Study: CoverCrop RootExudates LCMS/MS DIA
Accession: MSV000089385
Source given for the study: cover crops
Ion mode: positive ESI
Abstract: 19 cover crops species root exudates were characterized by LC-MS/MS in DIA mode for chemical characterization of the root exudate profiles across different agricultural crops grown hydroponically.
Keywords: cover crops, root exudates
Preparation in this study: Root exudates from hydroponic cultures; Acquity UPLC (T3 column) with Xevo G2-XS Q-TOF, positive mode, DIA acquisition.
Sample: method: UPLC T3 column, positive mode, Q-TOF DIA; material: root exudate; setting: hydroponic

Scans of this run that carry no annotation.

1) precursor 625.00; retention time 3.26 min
- Moderate (10-40%): 112.112,145.028,190.123,200.107,201.047,275.147,279.094,289.126
- Major (>40%): 84.960,177.055,380.215,389.178,392.215,393.246

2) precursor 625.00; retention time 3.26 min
- Moderate (10-40%): 112.112,177.055,190.123,201.047,204.981,275.148,279.094,289.126,333.152
- Major (>40%): 84.960,380.216,389.178,392.216,393.246

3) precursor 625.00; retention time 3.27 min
- Moderate (10-40%): 112.112,149.023,177.055,201.046,275.147,279.093,333.152,425.141
- Major (>40%): 84.960,204.981,380.215,389.178,392.215,393.245

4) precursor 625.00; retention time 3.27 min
- Moderate (10-40%): 112.112,149.024,201.046,266.184,279.094,357.019,385.973,392.216,425.142
- Major (>40%): 84.960,204.981,380.215,389.177,393.246

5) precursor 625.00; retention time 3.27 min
- Moderate (10-40%): 84.960,112.112,149.023,201.046,266.184,279.093,333.152,357.019,380.216,385.971,389.178,425.141
- Major (>40%): 204.981,393.245

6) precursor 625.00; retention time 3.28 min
- Moderate (10-40%): 84.960,112.112,149.024,201.047,204.981,279.094,333.152,357.019,380.215,385.972,389.178,394.248,425.142
- Major (>40%): 393.246

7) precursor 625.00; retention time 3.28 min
- Minor (<10%): 112.112,201.047,363.163
- Moderate (10-40%): 84.960,149.023,204.981,279.093,333.153,357.018,385.971,389.177,394.249,425.141
- Major (>40%): 393.246

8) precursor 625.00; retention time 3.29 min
- Minor (<10%): 112.112,201.047,279.094,333.151,363.162,425.143
- Moderate (10-40%): 84.960,149.024,204.981,357.019,385.972,389.179,394.249
- Major (>40%): 393.247

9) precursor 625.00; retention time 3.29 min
- Minor (<10%): 112.112,201.047,279.093,333.153,405.171
- Moderate (10-40%): 84.960,149.023,204.981,357.019,363.162,385.972,389.178,394.250
- Major (>40%): 393.247

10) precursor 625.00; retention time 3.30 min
- Minor (<10%): 112.112
- Moderate (10-40%): 84.960,149.024,201.047,204.981,279.093,333.152,357.018,363.163,385.973,389.178,394.249,405.172
- Major (>40%): 393.246

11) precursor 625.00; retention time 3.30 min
- Moderate (10-40%): 84.960,149.024,201.046,204.981,279.094,333.152,357.019,363.163,385.972,389.178,394.247,405.173,495.149
- Major (>40%): 393.246

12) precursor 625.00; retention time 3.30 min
- Moderate (10-40%): 147.045,149.023,201.046,279.095,349.183
- Major (>40%): 84.960,204.981,333.152,357.018,363.163,385.971,389.177,393.245,495.148

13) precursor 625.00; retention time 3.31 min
- Major (>40%): 84.960,149.024,201.047,204.981,279.094,333.153,349.183,357.019,363.162,385.972,389.178,393.246,495.148,515.174

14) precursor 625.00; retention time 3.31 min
- Moderate (10-40%): 112.113,201.047,279.094,389.178
- Major (>40%): 84.960,149.023,204.981,333.152,349.183,357.019,363.163,385.972,495.148,515.174

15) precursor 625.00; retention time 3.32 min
- Moderate (10-40%): 84.960,149.023,201.046,279.095,344.208,471.147,495.149
- Major (>40%): 204.981,333.152,349.183,357.018,363.162,385.972,515.173

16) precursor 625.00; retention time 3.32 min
- Moderate (10-40%): 84.960,112.112,149.023,279.094,333.153,425.142,463.179,471.147
- Major (>40%): 204.981,349.183,357.019,363.162,385.972,515.174

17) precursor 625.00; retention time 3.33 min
- Moderate (10-40%): 84.960,149.023,333.152,344.206,350.186,425.141,463.179,471.148,515.172
- Major (>40%): 204.981,349.183,357.018,363.162,385.971

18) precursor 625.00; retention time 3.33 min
- Moderate (10-40%): 84.960,112.113,149.023,201.047,333.153,344.206,350.186,357.019,363.163,385.972,425.142,471.147
- Major (>40%): 204.981,349.183

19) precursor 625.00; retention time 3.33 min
- Minor (<10%): 84.960,112.112,279.095,326.196,344.207,392.214,425.143
- Moderate (10-40%): 149.023,204.981,350.187,357.018,363.162,385.971
- Major (>40%): 349.183

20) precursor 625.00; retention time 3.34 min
- Minor (<10%): 84.960,149.023,201.047,279.094,326.195,344.207,367.185,392.215
- Moderate (10-40%): 204.980,350.186,357.018,363.163,385.972
- Major (>40%): 349.183

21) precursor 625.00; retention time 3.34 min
- Minor (<10%): 84.960,112.112,149.024,201.047,279.094,326.195,344.206,357.018,367.184,385.972
- Moderate (10-40%): 204.981,350.186,363.162
- Major (>40%): 349.183

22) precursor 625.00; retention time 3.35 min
- Minor (<10%): 84.960,112.112,126.056,149.023,201.047,204.981,279.094,326.197,344.207,357.019,385.971
- Moderate (10-40%): 350.187,363.163
- Major (>40%): 349.183

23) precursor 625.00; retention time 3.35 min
- Minor (<10%): 84.960,112.112,126.056,133.086,201.047,245.136,279.094,326.196,344.207,365.158,452.236
- Moderate (10-40%): 350.187,363.162
- Major (>40%): 349.183

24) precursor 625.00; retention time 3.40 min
- Minor (<10%): 84.960,89.060,133.086,201.047,279.094,305.157,349.373,365.157,377.143,385.145
- Moderate (10-40%): 350.187,363.162
- Major (>40%): 349.183

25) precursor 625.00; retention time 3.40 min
- Minor (<10%): 84.960,89.060,133.086,305.157,349.373,365.156
- Moderate (10-40%): 350.187,363.163
- Major (>40%): 349.183

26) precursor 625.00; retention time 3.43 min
- Minor (<10%): 84.960,112.113,201.046,245.136,279.094,303.141,375.127,427.102,506.332
- Moderate (10-40%): 325.071,350.187,394.231,607.165
- Major (>40%): 349.183

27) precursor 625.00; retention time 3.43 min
- Moderate (10-40%): 84.960,112.113,201.047,245.137,279.094,303.142,325.071,350.188,375.127,394.231,427.103,506.332,607.166
- Major (>40%): 349.183

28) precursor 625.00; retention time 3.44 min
- Moderate (10-40%): 58.065,112.113,201.046,279.094,303.141,325.072,347.123,375.127,427.104,608.176
- Major (>40%): 84.960,349.185,394.232,607.169

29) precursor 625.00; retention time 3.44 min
- Moderate (10-40%): 191.082,201.047,279.094,303.141,349.184,427.103,506.333
- Major (>40%): 84.960,112.113,325.071,347.122,375.127,394.231,607.166

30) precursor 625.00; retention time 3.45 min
- Moderate (10-40%): 303.141,427.104,506.331,608.171
- Major (>40%): 84.960,112.112,191.082,201.046,279.093,325.071,347.121,375.126,394.231,607.166
